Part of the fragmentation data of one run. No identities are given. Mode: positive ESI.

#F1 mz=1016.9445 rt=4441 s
MZ: [577.5734,603.5646,605.6035,631.6259,633.6322,659.6736,661.7878,687.6927,689.7039,715.7344,717.7151,743.7428,745.7710,771.8690,998.1411,999.0576,999.9489]
height: [0.12,0.32,0.37,0.23,0.12,0.03,0.04,0.06,0.32,0.28,1.00,0.18,0.03,0.02,0.02,0.02,0.22]

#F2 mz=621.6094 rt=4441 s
MZ: [95.0844,97.1000,99.1156,109.0998,111.1156,113.1307,121.0993,123.1158,133.0838,137.1309,137.1468,201.8537,204.1553,223.0494,239.2321,240.2869,251.1323,257.2451,258.9551,271.2010,278.2150,279.1068,289.2507,297.2788,305.7865,326.8182,335.1719,400.8785,433.1481,509.1779,621.6076]
height: [0.62,0.40,0.16,0.46,0.11,0.12,0.08,0.13,0.14,0.12,0.06,0.07,0.06,0.11,0.19,0.06,0.06,0.09,0.06,0.17,0.09,0.09,0.07,0.07,0.06,0.07,0.12,0.06,0.50,0.16,1.00]

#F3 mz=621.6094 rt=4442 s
MZ: [113.1233,141.0219,155.1830,211.1192,239.2704,267.2238,271.2491,281.3409,291.3211,309.3282,319.3756,321.2219,335.3092,337.4121,353.3536,365.3502,453.1744,467.4981,472.1517,490.1752,492.1817,494.6687,509.0729,516.3603,543.7192,544.5363,550.4929,561.2973,565.3547,575.6067,585.3747,594.0204,603.4990,604.4078,605.3364,609.3713]
height: [0.07,0.08,0.09,0.12,0.11,0.07,0.08,0.20,0.08,0.09,0.17,0.11,0.12,0.10,0.08,0.22,0.10,0.06,0.06,0.09,0.06,0.12,0.20,0.06,0.07,0.10,0.08,0.20,0.43,0.10,0.17,0.11,0.67,1.00,0.07,0.07]

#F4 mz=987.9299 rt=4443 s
MZ: [373.3021,389.0743,389.9689,411.2189,424.9769,425.9720,453.1839,599.2200,603.5353,604.8303,659.8040,673.6222,687.5101,689.8829,807.4946,851.7628,885.5908,889.8848,902.0609,909.9623,927.9862,929.1512,931.8273,946.7548,947.8798,951.6560,953.0071,955.3450,955.9636,957.6226,959.2290,968.9247,970.0941,971.0845,972.5498,978.9186]
height: [0.09,0.12,0.08,0.09,0.08,0.14,0.13,0.10,0.14,0.16,0.08,0.10,0.14,0.09,0.08,0.08,0.10,0.08,0.13,0.06,0.23,0.10,0.07,0.16,0.09,0.10,0.07,0.07,0.07,0.07,0.09,0.25,1.00,0.37,0.07,0.11]

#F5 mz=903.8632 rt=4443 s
MZ: [95.0842,97.1001,109.1008,111.1154,135.0781,177.0482,184.0704,185.0121,193.0821,207.9649,256.0383,257.2435,271.2748,393.3588,446.4924,454.4619,491.9312,542.9011,565.8926,603.5223,604.5289,618.0372,788.8369,844.6154,875.0957]
height: [0.10,0.19,0.07,0.10,0.16,0.05,1.00,0.05,0.08,0.07,0.06,0.49,0.06,0.05,0.06,0.05,0.05,0.06,0.06,0.14,0.21,0.05,0.05,0.06,0.06]

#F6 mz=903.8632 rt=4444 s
MZ: [184.1086,507.5265,517.2205,523.7770,551.5586,563.7018,565.5268,590.4852,591.5549,592.5417,593.4658,603.6178,604.6278,605.8220,619.5757,621.7374,624.6802,647.6985,675.7062,692.4991,737.0886,780.1450,791.2924,792.1235,792.8000,826.0697,843.8123,844.7925,845.8466,846.9053,855.9766,866.5077,868.7432,884.8154,885.6895,886.8657]
height: [0.03,0.03,0.04,0.03,0.11,0.06,0.05,0.07,0.04,0.04,0.03,0.15,0.23,0.03,0.16,0.05,0.03,1.00,0.04,0.04,0.05,0.02,0.03,0.03,0.05,0.03,0.11,0.16,0.12,0.03,0.03,0.04,0.05,0.07,0.23,0.42]

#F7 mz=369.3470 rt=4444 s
MZ: [93.0686,95.0843,97.0999,105.0685,107.0840,109.0997,111.1153,119.0839,121.0994,123.1151,133.0993,135.1149,137.1304,147.1146,149.1302,161.1301,163.1457,175.1455,177.1610,189.1609,201.1607,203.1765,205.1918,215.1760,217.1918,219.2072,229.1915,233.2227,243.2070,247.2385,257.2224,259.2382,273.2538,287.2692,327.0731,369.3464]
height: [0.07,0.28,0.09,0.07,0.13,0.39,0.08,0.12,0.18,0.18,0.15,0.44,0.06,0.59,0.25,0.52,0.13,0.25,0.06,0.16,0.11,0.13,0.06,0.21,0.07,0.07,0.09,0.12,0.16,0.09,0.12,0.20,0.11,0.10,0.37,1.00]

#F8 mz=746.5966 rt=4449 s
MZ: [184.0189,547.4066,605.6306,727.8746,728.7112,729.6292]
height: [1.00,0.12,0.14,0.05,0.06,0.07]

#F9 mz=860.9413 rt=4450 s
MZ: [184.1146,184.9397,321.7988,356.1506,388.3378,505.5520,529.3832,536.5513,573.5306,605.6646,607.5563,608.7085,619.3835,649.6101,665.3081,673.6908,708.5248,715.0818,718.6147,719.6565,748.6591,773.1290,783.0907,800.8302,801.6614,802.5586,803.7186,811.6765,816.5149,819.5077,823.3843,824.8066,828.9299,843.1436,844.0031,850.5621]
height: [0.43,0.09,0.07,0.06,0.08,0.08,0.07,0.06,0.09,0.06,0.06,0.12,0.07,0.11,0.09,0.07,0.06,0.09,0.06,0.07,0.16,0.07,0.12,0.14,0.12,0.07,0.08,0.08,0.07,0.06,0.10,0.07,0.15,0.94,1.00,0.06]

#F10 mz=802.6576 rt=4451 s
MZ: [184.0135,742.8378,784.4763,785.5294]
height: [1.00,0.04,0.12,0.06]

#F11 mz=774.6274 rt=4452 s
MZ: [183.9950,452.4868,510.4150,519.3039,589.1533,651.6614,672.7489,689.8873,712.4545,714.8251,716.9929,724.8969,728.8103,731.6849,751.9100,756.7103,757.7614,765.6891]
height: [1.00,0.02,0.04,0.03,0.02,0.03,0.06,0.02,0.02,0.04,0.02,0.04,0.02,0.03,0.04,0.07,0.08,0.03]

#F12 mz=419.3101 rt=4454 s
MZ: [95.0844,109.0997,111.0899,117.0675,123.1151,135.0787,149.0212,161.0104,167.0277,171.1955,172.8821,173.1202,187.9783,207.9613,207.9751,222.9717,238.9018,289.2831,357.2186,401.2278,401.3755,419.3118]
height: [0.06,0.09,0.09,0.06,0.05,0.25,1.00,0.03,0.04,0.03,0.04,0.03,0.03,0.03,0.05,0.06,0.04,0.04,0.04,0.07,0.04,0.19]

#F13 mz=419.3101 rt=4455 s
MZ: [85.0792,127.0816,149.0420,167.0643,261.1592,265.1639,275.0711,279.1344,293.0706,357.2684,359.2049,361.2778,401.2603,402.2998,410.0142,410.8451]
height: [0.08,0.37,0.11,0.02,0.02,0.02,1.00,0.02,0.30,0.04,0.08,0.04,0.33,0.13,0.03,0.02]

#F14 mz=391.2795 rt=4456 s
MZ: [113.0803,148.9298,166.9996,260.9729,279.0940,373.2390,374.2065]
height: [0.27,0.89,0.17,0.20,1.00,0.07,0.02]

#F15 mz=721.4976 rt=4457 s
MZ: [184.0704,185.0740]
height: [1.00,0.10]

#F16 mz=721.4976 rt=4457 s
MZ: [184.0368,185.1137,289.1139,295.2914,327.0847,339.2085,437.4065,451.4530,465.4126,483.5024,503.4465,550.5431,575.5333,582.5878,593.5391,594.4110,595.4807,603.4454,609.5748,627.3353,634.2522,641.4551,661.5573,662.6915,663.5566,670.0532,672.5031,679.6885,682.5009,685.4243,691.7147,692.8973,702.7010,703.6113,704.6176,712.3427]
height: [1.00,0.14,0.03,0.03,0.03,0.03,0.03,0.03,0.03,0.03,0.03,0.04,0.02,0.03,0.03,0.03,0.08,0.02,0.03,0.03,0.03,0.03,0.17,0.07,0.02,0.03,0.04,0.09,0.03,0.08,0.05,0.07,0.13,0.40,0.09,0.06]

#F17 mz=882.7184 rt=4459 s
MZ: [184.0501,184.9779,294.3024,410.3876,466.2247,513.6278,552.5607,616.7717,632.7916,642.4481,653.1816,679.4489,714.3907,724.5363,729.9241,750.0566,770.7098,782.6876,791.0300,793.8831,802.9125,809.7889,820.6963,822.7096,823.6920,824.8784,838.9493,840.9413,847.0564,851.7816,853.5377,855.3871,864.6252,865.3138,866.4702,873.2714]
height: [1.00,0.05,0.05,0.05,0.04,0.04,0.05,0.06,0.06,0.04,0.04,0.04,0.08,0.07,0.05,0.04,0.12,0.04,0.04,0.04,0.05,0.05,0.04,0.12,0.09,0.05,0.07,0.04,0.05,0.04,0.06,0.13,0.41,0.05,0.06,0.06]

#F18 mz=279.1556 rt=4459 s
MZ: [93.0689,95.0842,97.0642,97.0995,107.0842,109.0997,111.0793,116.9665,121.0994,123.0787,123.0902,123.1148,131.0837,135.0765,135.1147,137.0940,137.1307,139.0750,149.0212,153.0880,159.1135,161.1304,163.1093,177.1267,195.1357,201.0432,206.9695,207.9709,218.9046,219.0540,222.9740,223.9738,233.1473,243.2074,261.1575,261.1980]
height: [0.09,0.39,0.09,0.09,0.14,0.33,0.10,0.11,0.30,0.17,0.09,0.17,0.08,0.09,0.19,0.15,0.12,0.10,1.00,0.08,0.13,0.11,0.11,0.08,0.09,0.48,0.13,0.19,0.13,0.18,0.17,0.12,0.10,0.09,0.37,0.20]

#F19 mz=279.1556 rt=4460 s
MZ: [109.1386,139.1125,147.0922,149.1160,153.1188,153.9383,161.0906,166.9894,175.1298,177.2209,191.1440,195.1678,196.1013,205.0226,207.1837,209.0086,217.1064,218.1869,219.1834,221.0942,233.1740,235.1100,236.2118,243.1829,247.1649,249.2051,251.2163,259.9108,261.2507]
height: [0.04,0.04,0.02,0.21,0.06,0.03,0.02,0.24,0.06,0.12,0.07,0.20,0.04,0.68,0.03,0.04,0.02,0.05,0.04,0.06,0.21,0.04,0.06,0.16,0.07,0.14,0.10,0.04,1.00]

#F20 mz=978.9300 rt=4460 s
MZ: [91.9483,95.0843,97.0998,106.8902,109.0997,111.1156,113.8655,123.0722,123.1153,137.1307,158.8184,184.8113,194.0876,200.0305,204.2248,249.2809,255.2973,294.7941,306.0060,462.5417,551.4959,565.5052,593.5411,677.6348,691.6483,705.6650,735.6263]
height: [0.08,1.00,0.54,0.09,0.77,0.33,0.07,0.07,0.56,0.25,0.07,0.07,0.08,0.08,0.08,0.08,0.10,0.08,0.13,0.08,0.14,0.18,0.16,0.21,0.21,0.50,0.08]

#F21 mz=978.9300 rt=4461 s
MZ: [537.6007,551.6191,565.6295,574.5958,579.6332,585.6932,593.6415,607.6448,613.5837,621.7451,635.7079,641.7148,649.7611,663.7125,669.7880,675.7596,677.7834,691.7941,695.8408,697.7114,705.7935,707.1412,719.8484,723.7733,724.6869,733.8567,747.8875,854.7916,867.1354,918.0908,919.1158,919.7611,921.0249,957.9165,960.8650,961.9222]
height: [0.17,0.20,0.39,0.06,0.31,0.06,0.12,0.03,0.06,0.10,0.05,0.03,0.15,0.07,0.06,0.02,0.51,0.41,0.04,0.07,1.00,0.03,0.34,0.07,0.02,0.19,0.03,0.02,0.03,0.03,0.04,0.02,0.03,0.03,0.08,0.03]

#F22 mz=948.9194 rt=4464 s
MZ: [425.3655,429.4328,447.3712,472.1987,507.6882,534.4678,580.2914,606.4353,619.6008,637.4641,639.6469,651.6592,658.8754,675.6905,677.8307,688.7056,690.3481,691.8707,720.6973,747.7456,748.5654,793.9355,836.5055,837.9810,861.1299,864.6931,872.0558,888.8081,914.0905,916.9530,918.8101,919.9346,931.0084,932.0299,932.7119,940.6731]
height: [0.13,0.18,0.16,0.12,0.21,0.14,0.20,0.13,0.19,0.19,0.25,0.29,0.17,0.34,0.17,0.43,0.21,0.13,0.18,0.27,0.16,0.15,0.44,0.20,0.26,0.24,0.17,0.69,0.28,0.15,0.32,0.13,1.00,0.47,0.14,0.20]

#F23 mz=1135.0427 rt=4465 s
MZ: [273.2721,291.0705,307.1919,420.3915,506.2200,574.5899,594.8514,607.8906,770.9314,793.3643,833.8563,849.5966,862.0359,878.4958,890.1377,909.1340,924.4429,946.7229,963.5334,1001.3721,1015.3118,1055.0936,1061.2141,1073.1971,1078.0420,1083.9834,1088.4618,1090.2172,1092.2461,1094.2516,1098.0276,1099.5699,1102.7848,1112.0392,1116.9666,1118.3875]
height: [0.08,0.16,0.15,0.12,0.16,0.40,0.05,0.08,0.24,0.08,0.19,0.08,0.32,0.42,0.10,0.22,0.05,0.11,0.09,0.26,0.14,0.15,0.16,0.25,0.36,0.14,0.13,0.20,0.07,0.40,0.30,0.15,0.39,0.12,1.00,0.61]

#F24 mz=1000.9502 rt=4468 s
MZ: [388.0979,390.1240,424.0626,425.0927,485.4386,631.6686,647.7509,659.6986,686.7271,687.5995,693.4252,701.6831,716.6914,727.7352,742.1184,773.5164,790.8176,842.6219,889.1288,904.0292,913.9709,926.9365,940.8282,942.6207,943.7345,945.2776,962.7714,965.2477,966.0117,967.2349,970.4200,982.0087,983.0278,984.0144,985.0215,992.2400]
height: [0.07,0.12,0.09,0.15,0.11,0.18,0.23,0.20,0.09,0.08,0.09,0.21,0.13,0.08,0.09,0.08,0.09,0.09,0.12,0.07,0.11,0.09,0.24,0.08,0.11,0.15,0.12,0.14,0.11,0.15,0.12,0.14,1.00,0.68,0.23,0.10]

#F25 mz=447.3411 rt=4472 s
MZ: [85.0528,99.1345,141.0956,149.0535,289.0502,307.1595,387.2911,405.2137,429.4264,430.4090]
height: [0.10,0.08,0.58,0.05,1.00,0.36,0.06,0.03,0.15,0.04]

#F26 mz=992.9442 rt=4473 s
MZ: [579.6273,607.5721,635.6403,663.6394,691.7004,719.8096]
height: [0.04,0.05,1.00,0.96,0.53,0.08]

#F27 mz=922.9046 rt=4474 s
MZ: [209.1301,311.2126,397.4416,464.2364,492.4505,537.5725,641.6394,645.7592,649.9535,651.6263,652.5985,663.8389,667.5421,714.4535,723.4752,739.6436,761.5259,779.6284,810.7858,826.1919,837.4277,853.9730,862.9642,863.8198,864.8888,865.7769,880.0553,880.9370,888.1537,890.3646,892.3025,894.8635,897.9395,904.6340,905.6581,906.3528]
height: [0.15,0.16,0.15,0.14,0.16,0.22,0.17,0.16,0.24,0.21,0.15,0.51,0.21,0.23,0.28,0.18,0.16,0.20,0.28,0.16,0.19,0.18,0.62,0.69,0.86,0.17,0.43,0.16,0.23,0.18,0.31,0.27,0.16,0.77,1.00,0.26]

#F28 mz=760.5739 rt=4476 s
MZ: [184.0128,281.0829,282.0871,283.0447,431.2355,503.1695,504.1628,505.1953,547.3605,619.7057,700.5554,702.5007,725.8970,742.5076,743.6630]
height: [1.00,0.06,0.03,0.02,0.02,0.04,0.03,0.05,0.06,0.03,0.03,0.03,0.02,0.11,0.09]

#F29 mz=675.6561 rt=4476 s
MZ: [95.0843,97.0998,99.1156,109.0995,111.1152,121.0997,123.1153,125.1303,135.1147,137.1304,143.8629,150.9487,184.0707,198.8409,199.8302,207.9639,247.2366,265.2473,288.1020,323.2857,335.3678,350.7982,357.8725,400.9860,434.4701,446.1581,675.6614]
height: [0.42,1.00,0.10,0.29,0.54,0.12,0.22,0.08,0.15,0.10,0.07,0.06,0.15,0.06,0.06,0.11,0.09,0.14,0.05,0.08,0.06,0.07,0.06,0.08,0.06,0.06,0.66]

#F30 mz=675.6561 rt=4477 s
MZ: [155.1583,177.1023,183.2344,211.2673,242.2052,253.2094,289.3065,313.1718,369.2661,375.4055,391.4060,473.1891,479.5238,481.4229,504.2042,520.8044,559.5174,587.5738,592.0366,599.2091,601.5536,602.6386,615.4072,617.2141,618.2352,619.6682,629.6120,631.4023,633.3911,637.3770,645.5206,647.5490,648.5253,650.0739,657.5138,658.5552]
height: [0.06,0.05,0.06,0.05,0.04,0.04,0.08,0.06,0.09,0.12,0.08,0.07,0.06,0.05,0.04,0.05,0.04,0.09,0.05,0.07,0.08,0.05,0.26,0.15,0.05,0.05,0.09,0.10,0.09,0.06,0.05,0.07,0.06,0.06,1.00,0.45]

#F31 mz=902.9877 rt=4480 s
MZ: [183.9614,351.2851,397.7823,476.8435,486.3048,519.8284,520.6392,529.2960,561.3708,601.7067,603.6343,604.6012,605.6507,619.3776,621.8215,622.5491,623.6739,660.8672,671.6439,720.8007,722.0679,724.5577,808.4957,813.0896,834.4084,843.3949,844.3496,845.3386,847.3070,859.4431,864.8933,867.9716,884.6575,885.4501,886.0779,894.8948]
height: [0.03,0.03,0.03,0.05,0.06,0.05,0.05,0.03,0.03,0.09,1.00,0.03,0.05,0.03,0.04,0.06,0.03,0.04,0.05,0.04,0.03,0.03,0.10,0.03,0.04,0.44,0.07,0.05,0.04,0.06,0.03,0.18,0.18,0.48,0.50,0.07]

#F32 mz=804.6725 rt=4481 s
MZ: [184.0340,185.0265,544.9421,591.4442,663.5325,744.3666,745.6449,748.6937,761.9753,762.8281,786.7365,787.7939]
height: [1.00,0.07,0.02,0.10,0.03,0.04,0.02,0.03,0.02,0.02,0.11,0.09]

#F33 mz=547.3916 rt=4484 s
MZ: [193.0472,305.1223,305.7428,323.1216,361.1570,417.2840,435.3095,471.4620,487.4619,488.6566,489.4576,503.4173,511.5200,528.5720,529.5258,530.4472,531.3915,538.1843]
height: [0.04,1.00,0.08,0.23,0.04,0.05,0.76,0.02,0.09,0.02,0.04,0.02,0.03,0.04,0.23,0.46,0.03,0.02]

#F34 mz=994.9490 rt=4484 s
MZ: [95.0844,97.0999,109.0998,111.1149,123.1147,125.1302,184.0701,207.9643,208.8911,316.8990,358.9432,374.0044,399.9876,400.9911,401.9958,534.9600,538.8578,540.8681,600.9150,624.9573,635.5820,636.5911,637.5934,641.9692,642.9692,663.6163,664.6222,665.6253,684.9155,692.6485,693.6577,721.6849,734.0311,818.9850,823.8959,908.8965]
height: [0.06,0.07,0.07,0.03,0.03,0.03,0.03,0.03,0.02,0.34,0.05,0.02,0.05,1.00,0.10,0.05,0.03,0.06,0.03,0.25,0.05,0.16,0.13,0.07,0.46,0.03,0.10,0.17,0.03,0.09,0.16,0.07,0.03,0.05,0.03,0.04]

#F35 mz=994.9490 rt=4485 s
MZ: [384.2635,460.5533,553.5824,579.7655,580.5493,589.6013,608.6533,635.8037,636.6460,637.6377,663.8167,664.6961,665.7876,666.4246,691.9257,692.7397,693.8269,716.6321,719.6559,720.7849,721.7319,723.4381,749.6700,862.9177,882.8236,935.0785,935.9751,936.6775,950.9904,952.0320,953.1001,958.6240,963.0099,976.8832,977.9683,992.3019]
height: [0.04,0.03,0.10,0.03,0.05,0.04,0.06,0.33,0.79,0.73,0.26,1.00,0.61,0.04,0.16,0.37,0.42,0.04,0.04,0.17,0.17,0.03,0.16,0.04,0.05,0.09,0.04,0.03,0.03,0.10,0.13,0.09,0.05,0.47,0.27,0.07]

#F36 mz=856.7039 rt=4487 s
MZ: [183.9998,592.5908,838.0211,838.9058]
height: [1.00,0.03,0.03,0.05]

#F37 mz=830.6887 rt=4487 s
MZ: [183.9972,812.5344]
height: [1.00,0.05]

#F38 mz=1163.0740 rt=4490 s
MZ: [460.3460,578.4278,715.4602,769.6667,800.5599,805.6572,832.6989,851.7173,861.8213,879.4755,890.0405,891.7432,914.7207,962.2406,968.8037,1045.1836,1077.7437,1081.3455,1088.9786,1103.0083,1112.4574,1113.1309,1117.2534,1122.1752,1127.0156,1134.1394,1135.4567,1144.5992,1145.4349]
height: [0.20,0.27,0.27,0.37,0.18,0.27,0.17,0.22,0.41,0.10,0.78,0.21,0.24,0.20,0.20,0.20,0.07,0.39,0.43,0.93,0.17,0.39,0.51,1.00,0.29,0.10,0.16,0.61,0.86]

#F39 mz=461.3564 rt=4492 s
MZ: [134.0058,141.1478,149.0838,155.1906,165.1151,271.1246,288.1138,289.1388,303.2482,307.0668,321.2020,329.0944,361.4408,362.4352,372.3550,373.2526,384.2196,385.2972,401.2613,403.2930,405.4196,417.2178,419.2601,425.1679,427.2852,429.3402,431.1063,433.5286,442.8492,443.5152,444.3482,445.1202,452.2648,453.2512,458.2194,459.2751]
height: [0.03,0.26,0.03,0.18,0.06,0.04,0.03,0.55,0.40,0.28,0.10,0.03,0.05,0.03,0.04,0.03,0.08,0.03,0.16,0.19,0.04,0.05,0.03,0.04,0.03,0.11,0.09,0.06,0.16,1.00,0.29,0.04,0.27,0.12,0.05,0.09]

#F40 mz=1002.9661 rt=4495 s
MZ: [390.1052,426.0082,497.8076,538.2656,563.4811,574.5820,591.5008,619.6581,624.5112,625.7308,644.1992,647.6799,675.4701,686.4133,703.7638,717.6083,729.6982,908.5448,909.6924,914.0154,923.9530,931.0369,933.3293,942.7583,944.3981,945.9788,957.1108,961.1415,963.4647,965.0261,966.2438,968.1058,983.9408,985.1403,986.1453,993.5624]
height: [0.14,0.18,0.09,0.09,0.12,0.16,0.07,0.09,0.07,0.17,0.08,0.29,0.11,0.08,0.31,0.17,0.14,0.07,0.13,0.10,0.10,0.14,0.07,0.27,0.11,0.11,0.13,0.11,0.08,0.09,0.14,0.43,0.17,0.94,1.00,0.10]

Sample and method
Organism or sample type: Homo sapiens
MS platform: LTQ Orbitrap Velos
Preparation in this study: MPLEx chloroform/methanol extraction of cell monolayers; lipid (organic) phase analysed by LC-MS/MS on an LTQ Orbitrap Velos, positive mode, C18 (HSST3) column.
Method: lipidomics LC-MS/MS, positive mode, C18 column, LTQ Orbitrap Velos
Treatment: mock infection
Extract: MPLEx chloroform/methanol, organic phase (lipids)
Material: cultured lung cells, lipid extract
Time: 0 h
Strain: Calu-3
Data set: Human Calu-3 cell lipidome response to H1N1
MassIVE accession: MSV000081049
